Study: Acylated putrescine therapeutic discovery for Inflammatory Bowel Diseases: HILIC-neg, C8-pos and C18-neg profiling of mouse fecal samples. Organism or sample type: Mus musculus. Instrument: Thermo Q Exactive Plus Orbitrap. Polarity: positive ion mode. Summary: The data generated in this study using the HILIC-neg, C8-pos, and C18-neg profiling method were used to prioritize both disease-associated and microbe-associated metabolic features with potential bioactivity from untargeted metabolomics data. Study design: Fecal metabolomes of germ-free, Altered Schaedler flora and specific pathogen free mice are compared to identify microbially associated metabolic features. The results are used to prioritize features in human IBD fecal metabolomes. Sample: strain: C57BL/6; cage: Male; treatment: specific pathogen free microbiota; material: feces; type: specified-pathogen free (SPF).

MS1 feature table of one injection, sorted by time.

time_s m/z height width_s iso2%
488 695.509 6.8e5 6 -
488 546.486 5.8e5 4 -
488 474.452 5.3e5 3 -
488 780.582 4.5e5 5 -
488 594.509 4.1e5 4 -
488 706.013 3.9e5 6 -
488 279.232 3.6e5 5 -
488 829.277 3.5e5 8 -
488 695.006 4.6e5 7 -
489 636.720 1.9e6 7 -
489 625.965 1.6e6 8 -
489 684.000 5.5e5 8 -
489 314.277 4.6e5 6 -
489 750.894 1.4e6 7 -
489 561.507 8.7e5 5 -
489 648.229 7.8e5 7 -
489 706.264 6.3e5 7 -
489 751.228 5.8e5 7 -
489 532.436 5.3e5 4 -
489 578.685 7.5e5 8 -
489 455.410 4.5e5 6 -
490 560.504 2.0e6 5 -
490 540.535 6.1e5 5 -
490 558.487 3.7e5 3 -
490 625.714 2.1e6 9 -
490 614.707 2.0e6 9 -
490 566.927 1.6e6 6 -
490 555.920 1.1e6 10 -
490 891.647 6.2e5 6 -
490 684.752 4.7e5 8 -
490 518.493 4.1e5 4 -
490 625.463 1.5e6 7 -
490 614.457 1.4e6 8 -
490 852.560 7.5e5 5 -
490 575.503 6.8e5 6 -
490 472.436 6.1e5 6 -
490 1093.806 4.9e5 7 -
490 567.177 1.9e6 8 -
490 813.264 1.7e6 7 -
491 827.939 1.3e6 8 -
